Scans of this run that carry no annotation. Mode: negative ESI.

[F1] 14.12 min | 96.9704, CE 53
strong (>30%): 78.9594
medium (5-30%): 79.9579 96.9708
weak (<5%): 73.0858

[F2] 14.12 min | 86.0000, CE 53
strong (>30%): 86.0002
medium (5-30%): 50.9028 54.4801 56.4470 61.0188 66.8619 68.7124

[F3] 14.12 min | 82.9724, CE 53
strong (>30%): 59.4395 65.1404

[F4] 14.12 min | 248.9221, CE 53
strong (>30%): 91.9912 99.9269
medium (5-30%): 70.8321 93.4688 137.9290 174.2584

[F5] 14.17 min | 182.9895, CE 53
strong (>30%): 68.9958
medium (5-30%): 112.9871

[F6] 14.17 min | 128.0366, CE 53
strong (>30%): 128.0369
medium (5-30%): 54.4758 54.7345 55.0447 55.8657 59.2073 79.4506 83.1352 84.1504 88.6375 113.1104

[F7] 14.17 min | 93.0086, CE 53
strong (>30%): 91.9903 93.0107

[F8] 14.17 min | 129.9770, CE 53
strong (>30%): 61.9883
medium (5-30%): 56.9467 60.0766 79.8701 83.0639 91.9929 114.1074

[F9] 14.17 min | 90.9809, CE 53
strong (>30%): 57.0842 62.0665 66.8459 71.6076 84.1414

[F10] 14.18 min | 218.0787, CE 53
strong (>30%): 52.1772 62.2722 64.5536 148.8892 151.3324 203.5108

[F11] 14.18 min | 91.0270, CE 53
strong (>30%): 62.8090 77.7470 84.8876

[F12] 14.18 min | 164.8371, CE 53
strong (>30%): 78.9593 91.9905
medium (5-30%): 65.9994 78.9555 92.8785 96.9708 122.0371 131.0890

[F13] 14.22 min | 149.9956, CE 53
strong (>30%): 52.0092 68.9018 73.9613 91.9906 114.8570

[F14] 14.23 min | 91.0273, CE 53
strong (>30%): 51.8954 60.9622 74.9116 78.1618 78.6238

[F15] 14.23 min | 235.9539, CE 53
strong (>30%): 61.9883
medium (5-30%): 56.6015 65.7411 100.2730 126.5735 162.1507 193.5961 201.1459
weak (<5%): 56.2915 105.3108

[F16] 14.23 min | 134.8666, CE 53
strong (>30%): 65.0146 92.0263 134.8669
medium (5-30%): 58.9061 63.0686 66.0097 75.0091 89.0252

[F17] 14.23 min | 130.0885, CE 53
strong (>30%): 61.9884
medium (5-30%): 52.0028 91.9924 92.0772 118.8415 130.0892

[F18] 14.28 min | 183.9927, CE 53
strong (>30%): 68.9958 69.9992
medium (5-30%): 58.9741 62.9576 91.9894 112.9872 113.9898 139.0892

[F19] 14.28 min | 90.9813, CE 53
strong (>30%): 55.1140 60.2955 70.0460 88.9055 89.4112

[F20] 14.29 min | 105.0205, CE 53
strong (>30%): 59.0139 91.9921 105.0207
medium (5-30%): 56.9562 73.9546 81.0813

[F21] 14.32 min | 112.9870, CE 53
strong (>30%): 68.9958
weak (<5%): 79.9578 112.9873

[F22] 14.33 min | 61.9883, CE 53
strong (>30%): 61.9883

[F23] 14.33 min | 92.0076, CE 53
strong (>30%): 78.1907 82.0866 82.6399

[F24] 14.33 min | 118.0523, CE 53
strong (>30%): 72.0094 74.0249 91.9907
medium (5-30%): 118.0524

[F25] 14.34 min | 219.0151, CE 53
strong (>30%): 68.9958 91.9888 154.9491
medium (5-30%): 90.1278 91.9938

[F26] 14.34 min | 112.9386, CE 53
strong (>30%): 68.9959
weak (<5%): 79.9578 91.9921 112.9389

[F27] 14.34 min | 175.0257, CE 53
strong (>30%): 61.6057 87.0096 133.1999 153.3207

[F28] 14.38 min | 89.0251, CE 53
strong (>30%): 89.0252
weak (<5%): 53.9446 71.0142 87.0093

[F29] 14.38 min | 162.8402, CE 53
strong (>30%): 162.8401
medium (5-30%): 54.0851 61.9885 69.0650 78.0496 91.9930 95.9198 129.9665

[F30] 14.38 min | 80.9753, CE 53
strong (>30%): 51.1894 51.6760 53.5071 72.8729

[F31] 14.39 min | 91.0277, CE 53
strong (>30%): 51.2042 59.8926

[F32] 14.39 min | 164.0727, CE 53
strong (>30%): 68.9170 72.4891 92.6784 96.3783 98.3804 98.4228 125.8482 147.0462

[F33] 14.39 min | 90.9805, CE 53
strong (>30%): 58.3150 59.6356 63.8271 65.5269 65.5428

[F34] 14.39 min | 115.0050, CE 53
strong (>30%): 70.9275 93.7365 101.3573

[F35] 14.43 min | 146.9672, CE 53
strong (>30%): 61.9883

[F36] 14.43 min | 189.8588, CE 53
strong (>30%): 61.9883 143.8669 161.8771
medium (5-30%): 54.7180 59.7572 60.7238 66.7724 69.7610 126.4913

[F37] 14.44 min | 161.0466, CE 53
strong (>30%): 50.9704 73.0297 93.8770 110.8423

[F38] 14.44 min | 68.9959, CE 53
strong (>30%): 57.9032 65.9279

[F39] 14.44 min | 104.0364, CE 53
strong (>30%): 72.0093 74.0250 104.0369
medium (5-30%): 84.3225

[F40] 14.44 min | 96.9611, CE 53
strong (>30%): 78.9594 96.9610
medium (5-30%): 79.9576

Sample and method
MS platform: Thermo Q Exactive Orbitrap
Study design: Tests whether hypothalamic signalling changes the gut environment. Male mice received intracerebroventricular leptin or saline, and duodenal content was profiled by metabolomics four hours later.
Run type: pooled QC
Sample: material: Duodenum; chromatography: HILIC; Merck SeQuant ZIC-HILIC (150 x 2.1 mm, 5 µm); treatment group: Quality Control
Title: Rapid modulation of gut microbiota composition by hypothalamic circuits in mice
